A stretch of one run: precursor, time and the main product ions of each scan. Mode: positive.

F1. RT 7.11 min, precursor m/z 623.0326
540.0084 (100), 623.0352 (78), 477.9900 (42), 558.0203 (38), 475.9899 (27), 455.9893 (24), 393.9706 (23), 413.9695 (17), 415.9734 (15), 541.0142 (13), 331.9513 (11), 289.9476 (8), 287.9413 (8), 351.9579 (8), 395.9643 (7), 411.9836 (7), 125.9827 (7), 457.9765 (6), 373.9546 (6), 290.9207 (6), 371.9653 (5), 248.9780 (5)

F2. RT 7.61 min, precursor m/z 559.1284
559.1298 (100), 225.0441 (6), 357.0633 (6), 301.0616 (5), 287.0085 (5), 227.0396 (4), 226.0447 (4), 299.0572 (4), 224.0678 (3), 285.0141 (3), 300.0589 (3), 223.0598 (3), 356.0647 (2), 303.0515 (2), 302.0458 (2), 288.0143 (2), 286.0001 (1), 228.0303 (1), 375.0797 (1), 358.0699 (1), 300.0290 (1), 304.9870 (1)

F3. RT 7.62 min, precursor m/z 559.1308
559.1327 (100), 357.0573 (8), 225.0426 (7), 223.0607 (7), 227.0403 (6), 226.0414 (6), 301.0584 (5), 358.0744 (4), 285.0084 (4), 300.0688 (4), 287.0014 (4), 302.0652 (3), 288.0173 (3), 299.0606 (3), 286.0114 (3), 304.0235 (3), 224.0612 (2), 301.0097 (2), 359.0721 (2), 556.5239 (2), 268.0075 (2), 303.0202 (2)

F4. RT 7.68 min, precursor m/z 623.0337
540.0063 (100), 623.0337 (95), 558.0173 (38), 477.9872 (37), 393.9710 (28), 455.9841 (26), 475.9972 (25), 415.9733 (20), 331.9565 (18), 457.9797 (14), 413.9674 (13), 539.9185 (10), 541.0137 (10), 351.9535 (8), 311.9474 (8), 478.9681 (7), 395.9706 (7), 353.9538 (7), 269.9387 (7), 373.9661 (6), 309.9518 (6), 349.9658 (6)

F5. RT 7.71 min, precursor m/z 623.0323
540.0037 (100), 623.0297 (90), 477.9906 (56), 558.0206 (43), 413.9781 (35), 475.9970 (35), 455.9853 (30), 393.9691 (24), 415.9693 (17), 331.9446 (14), 245.9313 (11), 291.9400 (11), 289.9394 (11), 541.0027 (9), 287.9479 (9), 559.0187 (8), 204.9680 (8), 373.9572 (7), 602.0233 (7), 395.9686 (7), 351.9447 (7), 125.9833 (7)

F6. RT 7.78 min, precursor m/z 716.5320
184.0707 (100), 575.5000 (27), 577.5194 (24), 576.4984 (10), 239.2388 (6), 577.4616 (6), 306.2827 (6), 578.5406 (6), 95.0813 (5), 184.0338 (5), 265.2506 (5), 578.4993 (5), 185.0816 (4), 135.1090 (4), 308.2906 (4), 109.0968 (3), 579.5082 (3), 714.5360 (3), 577.4185 (3), 575.3849 (3), 357.2354 (3), 363.2879 (3)

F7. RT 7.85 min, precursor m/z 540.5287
256.2601 (100), 311.2899 (66), 540.5226 (61), 283.2613 (32), 284.2953 (24), 285.2991 (19), 312.2988 (19), 257.2642 (14), 285.2720 (10), 274.2717 (9), 120.0636 (8), 200.9438 (8), 250.2567 (7), 311.1855 (7), 313.3042 (6), 147.9985 (6), 376.2530 (5)

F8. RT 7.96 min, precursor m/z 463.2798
463.2788 (100), 423.3176 (61), 283.1659 (33), 441.3280 (21), 424.3171 (17), 442.3259 (8), 339.2231 (6), 283.1159 (5), 284.1688 (4), 435.2625 (4), 188.9786 (3), 172.9752 (3), 423.8279 (3), 299.0567 (3), 226.0501 (3), 441.2576 (3), 166.9124 (2), 191.1004 (2), 267.1335 (2)

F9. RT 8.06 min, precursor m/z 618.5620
618.5567 (100), 540.0025 (57), 498.5036 (32), 477.9924 (26), 558.0194 (19), 393.9684 (16), 455.9832 (14), 413.9739 (13), 475.9881 (11), 415.9709 (11), 121.0589 (9), 499.5100 (9), 335.2227 (8), 331.9506 (8), 373.9663 (8), 125.9827 (5), 269.9327 (5), 457.9821 (5), 354.9388 (5), 245.9376 (5), 520.0018 (5), 292.9186 (4)

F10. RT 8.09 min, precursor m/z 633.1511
633.1482 (100), 357.0686 (6), 329.2363 (4), 225.0435 (4), 301.0606 (4), 355.0730 (4), 223.0605 (3), 360.0336 (3), 299.0674 (3), 356.0506 (3), 286.9985 (3), 356.0699 (2), 303.0168 (2), 630.4475 (2), 358.0766 (2), 284.9995 (2), 286.1504 (2), 300.0500 (2), 227.0402 (2), 199.0165 (1), 330.2544 (1), 374.0913 (1)

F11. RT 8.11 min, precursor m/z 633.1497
633.1463 (100), 329.2340 (6), 355.0760 (6), 301.0637 (5), 226.0487 (4), 299.0555 (4), 357.0555 (4), 285.0019 (4), 300.0501 (4), 223.0624 (4), 355.0471 (3), 225.0390 (3), 631.4398 (3), 358.0765 (3), 356.0620 (3), 375.0770 (3), 287.0056 (3), 227.0431 (2), 286.9876 (2), 631.3767 (2), 305.0095 (2), 630.5728 (2)

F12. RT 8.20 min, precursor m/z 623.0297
540.0049 (100), 623.0294 (80), 477.9860 (36), 558.0145 (32), 455.9877 (19), 475.9962 (18), 393.9741 (18), 351.9628 (14), 415.9632 (10), 331.9614 (10), 416.9635 (8), 540.9907 (8), 413.9737 (8), 395.9664 (7), 289.9444 (7), 539.9064 (7), 353.9559 (6), 329.9611 (6), 457.9735 (6), 478.9992 (6), 414.9778 (6), 349.9622 (5)

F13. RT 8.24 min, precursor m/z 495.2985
495.2981 (100), 268.2912 (5), 158.9577 (4), 184.0733 (3)

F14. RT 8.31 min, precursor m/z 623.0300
540.0033 (100), 623.0336 (65), 620.5698 (43), 477.9814 (33), 455.9860 (26), 415.9716 (23), 557.9993 (23), 393.9673 (22), 475.9912 (20), 331.9499 (18), 541.0071 (16), 413.9671 (13), 500.5202 (11), 500.4928 (10), 351.9516 (9), 621.5168 (9), 247.9314 (8), 289.9399 (8), 291.9396 (7), 287.9482 (7), 329.9492 (7), 125.9881 (7)

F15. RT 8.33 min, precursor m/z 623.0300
540.0051 (100), 623.0322 (92), 477.9834 (59), 558.0161 (41), 620.5602 (29), 393.9739 (28), 413.9733 (21), 475.9898 (19), 455.9855 (19), 415.9743 (14), 395.9743 (12), 475.9605 (11), 351.9544 (10), 500.5077 (10), 541.0109 (9), 371.9620 (8), 289.9428 (8), 391.9724 (8), 457.9666 (7), 331.9561 (7), 290.9193 (7), 501.5269 (7)

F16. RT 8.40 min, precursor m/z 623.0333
540.0048 (100), 623.0253 (85), 477.9928 (42), 558.0115 (24), 455.9885 (23), 393.9636 (21), 475.9974 (20), 477.9567 (19), 331.9543 (18), 620.5787 (15), 415.9729 (14), 413.9798 (12), 290.9223 (11), 541.0118 (10), 269.9337 (8), 351.9561 (8), 391.9648 (7), 500.5120 (7), 329.9674 (7), 394.9741 (7), 289.9343 (7), 125.9858 (7)

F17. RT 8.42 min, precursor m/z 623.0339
540.0043 (100), 623.0312 (81), 558.0150 (40), 393.9706 (34), 477.9784 (33), 455.9794 (32), 475.9940 (29), 539.9491 (26), 331.9513 (21), 413.9663 (19), 351.9547 (14), 415.9758 (13), 289.9402 (13), 478.9928 (11), 455.9313 (10), 559.0104 (10), 620.5724 (9), 619.4351 (9), 158.9647 (9), 291.9321 (9), 204.9763 (9), 311.9422 (8)

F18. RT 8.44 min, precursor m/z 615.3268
539.3068 (100), 571.3360 (91), 335.2148 (68), 572.3456 (45), 615.3261 (44), 541.3045 (37), 540.3156 (35), 475.3141 (32), 517.3364 (29), 195.0949 (26), 556.3154 (20), 476.3301 (18), 613.4467 (17), 518.3384 (16), 336.2249 (15), 524.2769 (15), 481.2229 (12), 205.1931 (11), 572.2012 (10), 612.5688 (9), 335.1555 (9), 542.3378 (9)

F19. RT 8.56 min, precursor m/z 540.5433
540.5452 (100), 538.4498 (5), 200.9473 (4), 538.5236 (4), 538.4218 (3), 284.2838 (2), 147.9964 (2), 360.2337 (2), 257.2458 (2), 256.2684 (2), 311.2946 (2), 296.1324 (2)

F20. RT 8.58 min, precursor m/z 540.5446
540.5431 (100), 538.4233 (14), 538.5323 (7), 256.2568 (6), 200.9508 (4), 148.0009 (3), 301.0681 (2), 265.2822 (2), 299.0503 (2), 226.8731 (2), 499.3853 (2), 257.2291 (2), 503.2682 (2)

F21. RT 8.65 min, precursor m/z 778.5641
184.0698 (100), 387.2900 (23), 146.9764 (12), 597.4780 (9), 164.0039 (9), 392.2934 (7), 721.4749 (6), 388.2906 (6), 200.9467 (6), 776.5547 (5), 575.5168 (5), 355.0644 (5), 307.2901 (4), 635.5320 (4), 294.3045 (4), 733.5082 (4), 357.1947 (4), 599.4938 (4), 387.2017 (3), 732.4987 (3), 637.5402 (3), 722.5291 (3)

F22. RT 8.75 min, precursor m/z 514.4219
514.4252 (100), 512.4996 (25), 184.8864 (17), 283.2652 (17), 333.8473 (6), 134.9917 (6), 444.1696 (6), 263.1938 (6), 340.2432 (6)

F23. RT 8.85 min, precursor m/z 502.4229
502.4191 (100), 184.8872 (11), 252.8780 (6), 361.2619 (3), 255.1317 (3), 158.9556 (3), 440.3045 (3), 117.9592 (3)

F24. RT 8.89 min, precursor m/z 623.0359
540.0067 (100), 623.0345 (90), 477.9916 (51), 393.9718 (33), 413.9760 (33), 558.0200 (31), 455.9905 (28), 475.9946 (27), 541.0182 (24), 331.9569 (23), 291.9373 (22), 457.9779 (16), 415.9691 (16), 540.9819 (14), 373.9539 (12), 216.9198 (12), 158.9604 (11), 351.9439 (11), 343.2201 (11), 539.9036 (11), 341.2079 (10), 289.9159 (10)

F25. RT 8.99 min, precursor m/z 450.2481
283.2613 (100), 194.0058 (39), 284.2646 (35), 212.0143 (21), 195.0073 (8), 165.9773 (7), 190.0876 (7), 167.9863 (6), 283.1920 (6), 196.0002 (5), 149.0134 (5), 213.9998 (5), 284.1981 (4), 285.2447 (4), 326.1180 (4), 149.1294 (4), 166.1314 (4), 213.0211 (4), 136.0197 (3)

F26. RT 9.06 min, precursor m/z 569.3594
569.3571 (100), 226.9513 (51), 158.9588 (28), 252.8731 (18), 158.9416 (16), 566.5644 (14), 184.8766 (13), 200.9432 (12), 217.1192 (12), 282.2634 (12), 499.3198 (11), 566.5369 (10), 567.5862 (10), 514.3445 (9), 151.1438 (9), 566.3212 (9), 135.0020 (9), 179.1034 (9), 554.4540 (9)

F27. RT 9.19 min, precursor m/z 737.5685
184.0684 (100), 737.5735 (53), 737.5621 (47), 455.3182 (30), 735.5510 (20), 325.2093 (12), 185.0746 (11), 184.8801 (9), 252.8714 (9), 226.9424 (9), 456.2784 (8), 178.8978 (8), 200.9557 (6), 325.1876 (6), 105.1029 (6), 216.9192 (6), 734.5726 (6), 528.2877 (5), 529.2488 (5), 603.4299 (5), 356.2294 (5), 549.2512 (5)

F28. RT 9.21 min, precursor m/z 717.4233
497.2790 (100), 498.2818 (29), 717.4324 (16), 184.0721 (16), 497.2159 (15), 715.5364 (14), 498.1942 (10), 499.2841 (9), 221.1569 (9), 441.2064 (9), 158.9596 (8), 193.1472 (8), 455.0621 (6), 184.0189 (6), 714.4432 (6), 302.9495 (6), 108.0874 (5), 645.3410 (5), 242.8051 (5), 279.1989 (5), 206.8950 (5)

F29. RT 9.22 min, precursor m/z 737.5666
184.0697 (100), 737.5646 (33), 226.9443 (19), 184.0146 (10), 453.2986 (8), 735.4155 (7), 735.5441 (7), 735.6410 (7), 323.1692 (7), 200.9481 (7), 455.2295 (7), 134.9998 (7), 734.5475 (7), 95.0753 (6), 735.1382 (6), 424.3301 (6), 603.3466 (6), 281.2436 (6), 325.2012 (6), 528.2654 (6), 735.4676 (6), 258.9561 (5)

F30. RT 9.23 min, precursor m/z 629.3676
629.3681 (100), 627.6102 (11), 158.9611 (7), 626.5955 (5), 344.2127 (5), 626.4601 (4), 627.5437 (4), 627.4721 (4), 285.9628 (4), 591.3843 (3), 261.0722 (3), 264.0652 (3), 299.0608 (3), 133.0984 (3), 226.9474 (3), 355.0850 (3), 132.9827 (3), 285.0173 (3), 160.9488 (3), 200.9465 (3), 262.1934 (3), 225.0447 (3)

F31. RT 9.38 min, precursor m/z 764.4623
184.0700 (100), 158.9599 (80), 226.9492 (47), 560.5048 (32), 561.5065 (14), 761.5709 (12), 226.9132 (8), 124.9941 (7), 184.0270 (7), 560.3986 (7), 185.0754 (6), 285.0088 (6), 227.9582 (6), 226.0529 (6), 562.4080 (6), 146.9805 (5), 396.2908 (5), 528.4512 (5)

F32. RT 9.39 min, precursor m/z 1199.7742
1199.7754 (100), 239.0943 (5), 1197.7616 (4), 355.0804 (4), 1197.2319 (4), 225.0392 (3), 731.2630 (3), 563.2224 (3), 1198.1853 (3), 299.0608 (3), 219.1734 (2), 1195.5033 (2), 216.9214 (2), 1197.6011 (2), 297.0928 (2), 1196.7705 (2), 356.0565 (2), 429.0942 (2), 1197.3430 (2)

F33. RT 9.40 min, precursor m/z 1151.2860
1151.2915 (100), 355.0643 (38), 356.0695 (23), 429.1002 (18), 299.0608 (18), 373.0863 (17), 371.1035 (16), 445.1204 (16), 357.0611 (15), 372.0947 (14), 360.0059 (12), 359.0251 (12), 430.0745 (9), 300.0713 (9), 447.1181 (8), 375.0825 (8), 431.0976 (7), 301.0669 (7), 297.0866 (7), 300.0298 (7), 225.0626 (7), 356.0300 (6)

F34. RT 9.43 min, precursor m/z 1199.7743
1199.7745 (100), 1197.7587 (7), 1196.2286 (6), 239.0892 (6), 1197.3226 (4), 355.0680 (4), 1197.1793 (4), 226.9320 (4), 1198.2467 (3), 731.4200 (3), 239.0244 (3), 431.0446 (3)

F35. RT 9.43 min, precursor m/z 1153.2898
1153.2955 (100), 1151.2885 (81), 357.0526 (20), 1151.1604 (17), 358.0725 (16), 356.0715 (15), 226.9510 (12), 373.1022 (12), 360.0179 (11), 355.0652 (10), 359.0660 (9), 361.0331 (8), 299.0393 (8), 372.0905 (8), 300.0587 (6), 240.0984 (6), 431.0895 (6), 285.9968 (5), 429.0722 (5), 356.0366 (5), 1151.6375 (5), 359.0067 (5)

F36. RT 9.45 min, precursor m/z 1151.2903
1151.2939 (100), 355.0592 (43), 359.0292 (33), 371.0900 (29), 357.0673 (22), 429.0904 (19), 445.1047 (19), 299.0610 (18), 226.9539 (16), 373.0891 (15), 372.0994 (15), 299.0000 (14), 223.0591 (13), 415.0312 (13), 430.0935 (13), 239.0927 (12), 431.0904 (12), 446.1151 (11), 356.0439 (11), 301.0598 (10), 167.0508 (10), 429.0193 (9)

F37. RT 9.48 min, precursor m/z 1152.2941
1152.2922 (100), 359.0289 (35), 300.0645 (31), 355.0730 (25), 356.0775 (24), 429.0921 (22), 226.9525 (21), 371.0980 (20), 355.0402 (20), 299.0425 (20), 357.0680 (19), 430.0943 (16), 431.0728 (15), 361.0296 (14), 358.0685 (13), 241.0870 (11), 285.0033 (11), 358.0523 (11), 372.0906 (11), 373.0967 (10), 239.0880 (9), 360.0382 (9)

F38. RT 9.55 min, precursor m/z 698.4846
562.5176 (100), 560.4929 (69), 563.5162 (24), 561.5042 (22), 226.9506 (14), 327.2192 (12), 158.9598 (11), 134.9952 (8), 657.3914 (8), 347.1799 (8), 563.4338 (8), 562.3317 (8), 696.6469 (7), 695.5165 (6), 437.1801 (6), 200.9477 (6), 696.5518 (6), 646.3818 (6), 259.7091 (5), 562.3839 (5), 201.1779 (5), 230.9366 (5)

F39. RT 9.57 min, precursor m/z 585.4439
585.4455 (100), 226.9497 (21), 529.3855 (13), 158.9578 (10), 177.0051 (8), 107.9567 (8), 301.2086 (8), 583.4510 (7), 216.9237 (6)

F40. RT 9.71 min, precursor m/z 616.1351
616.1315 (100), 301.0576 (37), 167.0545 (28), 613.4788 (27), 239.0992 (25), 356.0642 (21), 357.0649 (21), 226.9460 (20), 216.9147 (19), 241.0928 (19), 422.9883 (19), 240.1021 (18), 285.0168 (18), 158.9606 (17), 358.0729 (17), 421.9697 (15), 357.0339 (15), 226.0580 (15), 303.0147 (14), 345.9711 (13), 614.4787 (13), 402.9860 (12)

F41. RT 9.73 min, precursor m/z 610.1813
239.0905 (100), 355.0673 (97), 285.0089 (67), 299.0570 (50), 167.0523 (39), 418.9919 (36), 356.0638 (35), 303.0196 (29), 286.0036 (27), 200.9476 (25), 419.9924 (23), 240.0952 (22), 373.0713 (21), 357.0638 (20), 300.0539 (19), 221.0839 (18), 281.0500 (15), 149.0416 (14), 225.0471 (14), 134.9987 (14), 415.0356 (13), 344.9674 (13)

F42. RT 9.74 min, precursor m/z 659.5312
495.2611 (100), 551.3263 (73), 439.2004 (38), 291.1891 (37), 607.3891 (23), 659.5367 (22), 439.1597 (18), 657.5038 (15), 200.9493 (13), 383.1371 (12), 216.9241 (11), 291.1537 (10), 158.9626 (10), 657.4611 (9), 626.5938 (9), 226.9477 (9), 495.1773 (9), 375.2258 (8), 292.1894 (8), 495.1448 (8), 377.2708 (7), 607.3180 (7)

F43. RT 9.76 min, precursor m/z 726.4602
685.4337 (100), 686.4370 (44), 687.4410 (10)

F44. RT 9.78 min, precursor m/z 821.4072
685.4363 (100), 686.4387 (44), 687.4495 (10), 685.2922 (4), 184.0673 (3), 685.2172 (2), 726.4644 (2)

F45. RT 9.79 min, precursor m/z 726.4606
685.4338 (100), 686.4379 (46), 687.4416 (11)

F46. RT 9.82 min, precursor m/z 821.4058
685.4348 (100), 686.4449 (58), 687.4382 (19), 226.9465 (13), 686.3646 (13), 158.9567 (7), 196.0688 (6), 216.9240 (6), 685.2604 (6), 697.4684 (5), 156.9983 (5), 542.2412 (5), 158.1799 (5), 687.2661 (5), 184.0638 (4), 301.2044 (4), 756.5059 (4), 686.2681 (4), 688.3808 (4), 806.4722 (4), 688.4458 (4), 685.7075 (4)

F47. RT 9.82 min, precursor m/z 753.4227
685.4276 (100), 686.4374 (55), 685.3480 (18), 687.4410 (15), 686.3423 (15), 226.9502 (14), 146.9770 (11), 551.3265 (7), 552.3245 (6), 573.4669 (5), 551.5082 (5), 369.3661 (5), 273.0443 (5), 697.4791 (5), 216.9236 (5), 239.2256 (5), 276.0156 (4), 495.2509 (4), 496.2292 (4), 226.0331 (4), 243.9476 (4), 728.4790 (4)

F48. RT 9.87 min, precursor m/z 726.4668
685.4353 (100), 686.4409 (43), 588.5328 (12), 687.4389 (11), 589.5341 (4), 686.2985 (2), 726.4622 (2)

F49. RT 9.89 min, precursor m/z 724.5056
685.4341 (100), 686.4393 (37), 588.5278 (15), 687.4421 (5), 589.5343 (4), 685.2569 (2)

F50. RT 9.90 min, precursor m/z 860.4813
226.9495 (100), 158.9633 (47), 198.1224 (21), 588.5436 (16), 588.4039 (6), 589.4965 (5), 200.9374 (5), 589.5438 (5), 723.5921 (4), 216.9265 (4), 673.4788 (4), 589.4177 (4), 208.8778 (4), 722.5900 (4), 147.1143 (3), 161.0199 (3), 199.1285 (3), 520.0034 (3), 588.4913 (3), 159.9742 (3), 352.8969 (3), 796.5150 (3)

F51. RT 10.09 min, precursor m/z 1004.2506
1004.2385 (100), 355.0700 (29), 226.9514 (22), 158.9589 (15), 299.0612 (11), 372.1053 (10), 226.9126 (9), 294.9326 (9), 430.9113 (9), 629.8665 (8), 226.0566 (7), 359.0164 (7), 472.8987 (7), 301.0648 (7), 362.9467 (7), 270.9459 (6), 360.0209 (6), 259.1195 (6), 312.0328 (6), 284.9922 (6), 429.0809 (6), 460.8696 (5)

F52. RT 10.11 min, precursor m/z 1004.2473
1004.2347 (100), 355.0723 (27), 226.9468 (26), 430.9157 (14), 158.9623 (13), 300.0478 (9), 224.0412 (9), 299.0614 (8), 361.0192 (8), 374.0864 (8), 362.9206 (7), 355.0207 (7), 356.0536 (7), 782.5778 (7), 667.4916 (7), 372.0953 (6), 430.0482 (6), 371.0479 (6), 592.9998 (5), 357.0662 (5), 373.0094 (5), 359.0291 (5)

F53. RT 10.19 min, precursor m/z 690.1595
690.1644 (100), 361.0204 (24), 686.4399 (14), 216.9236 (13), 360.0204 (12), 239.0891 (11), 687.4351 (11), 227.0365 (11), 362.0363 (11), 359.0241 (10), 363.0231 (9), 431.0803 (9), 356.0667 (8), 241.0952 (8), 225.0463 (8), 226.9518 (8), 358.0707 (7), 225.0316 (7), 167.0526 (7), 240.0920 (7), 357.0634 (6), 226.0392 (6)

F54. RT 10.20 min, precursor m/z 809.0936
184.0698 (100), 806.6553 (71), 809.0942 (56), 336.9246 (10), 226.9565 (9), 158.9591 (8), 185.0727 (6), 264.2383 (6), 807.5323 (5), 603.4481 (5), 806.5148 (5), 325.2216 (4), 134.9909 (4), 183.9812 (4), 807.4545 (4)

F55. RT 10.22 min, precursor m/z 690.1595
690.1589 (100), 226.9536 (27), 686.4267 (25), 361.0262 (24), 216.9184 (22), 357.0681 (21), 687.4440 (19), 167.0496 (17), 362.0320 (16), 362.0124 (14), 431.0882 (13), 168.0495 (13), 360.0327 (12), 241.0814 (12), 433.0807 (11), 360.9733 (11), 240.0840 (11), 359.0397 (10), 688.5574 (10), 239.0852 (10), 228.0412 (10), 149.0428 (9)

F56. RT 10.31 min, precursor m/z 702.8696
226.9504 (100), 158.9598 (34), 227.9532 (10), 362.9267 (10), 294.9423 (8), 158.9190 (4), 331.1960 (4), 565.4464 (3), 385.3438 (3), 227.0032 (3), 237.9597 (3), 699.5677 (3)

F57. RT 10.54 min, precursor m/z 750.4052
709.3768 (100), 710.3868 (51), 711.3834 (45), 616.5601 (24), 712.3937 (15), 617.5646 (8), 709.2525 (5), 616.4633 (4), 710.2210 (3), 693.3525 (3), 270.9931 (3), 710.2661 (3), 709.1942 (3), 713.3738 (3), 711.1205 (3), 425.3349 (3), 711.2148 (3), 226.9462 (3), 270.9709 (3), 158.9664 (3), 712.2841 (2), 695.3623 (2)

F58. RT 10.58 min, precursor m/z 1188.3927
355.0694 (100), 371.0991 (57), 429.0899 (52), 299.0592 (47), 359.0245 (36), 445.1205 (36), 430.0887 (32), 356.0736 (31), 239.0933 (28), 372.1012 (25), 360.0289 (24), 357.0658 (22), 300.0580 (19), 223.0612 (16), 373.0893 (16), 431.0799 (13), 225.0452 (13), 415.0466 (12), 373.0660 (12), 503.0865 (11), 356.0437 (11), 226.0331 (10)

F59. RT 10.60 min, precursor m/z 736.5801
668.5939 (100), 669.5923 (46), 226.9482 (31), 184.0727 (19), 669.4810 (10), 158.9612 (8), 670.5936 (6), 733.5777 (6), 733.5444 (4), 228.9998 (3), 228.1828 (3), 226.8943 (3), 671.5989 (3), 310.9811 (3), 374.9339 (3)

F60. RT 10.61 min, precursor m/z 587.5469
587.5546 (100), 315.0142 (5)

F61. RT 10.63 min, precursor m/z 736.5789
668.5878 (100), 669.5997 (50), 184.0686 (17), 158.9564 (12), 226.9479 (11), 670.5921 (11), 670.5614 (8), 670.5103 (6), 669.4922 (6), 733.5753 (5), 196.9747 (4), 668.2855 (4), 673.5054 (4), 362.8994 (4)

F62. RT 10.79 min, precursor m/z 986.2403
986.2433 (100), 239.0912 (46), 299.0561 (35), 355.0771 (19), 300.0643 (18), 167.0529 (17), 360.0302 (16), 301.0549 (15), 430.0939 (14), 226.9351 (13), 361.0168 (13), 429.0579 (12), 225.0411 (11), 782.5483 (11), 226.9546 (10), 241.0724 (9), 356.0791 (9), 359.0354 (9), 429.0909 (9), 357.0606 (8), 226.0380 (7), 431.0673 (7)

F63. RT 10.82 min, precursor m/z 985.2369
985.2323 (100), 299.0576 (39), 355.0707 (32), 239.0923 (31), 167.0533 (30), 240.0952 (21), 429.0955 (19), 359.0307 (19), 301.0594 (17), 357.0625 (16), 300.0596 (15), 225.0392 (15), 431.0851 (14), 356.0683 (14), 430.0804 (10), 241.0909 (10), 226.9546 (10), 360.0151 (9), 415.0351 (9), 361.0227 (8), 281.0497 (7), 504.1054 (7)

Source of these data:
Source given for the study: animalia
MS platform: maXis
Preparation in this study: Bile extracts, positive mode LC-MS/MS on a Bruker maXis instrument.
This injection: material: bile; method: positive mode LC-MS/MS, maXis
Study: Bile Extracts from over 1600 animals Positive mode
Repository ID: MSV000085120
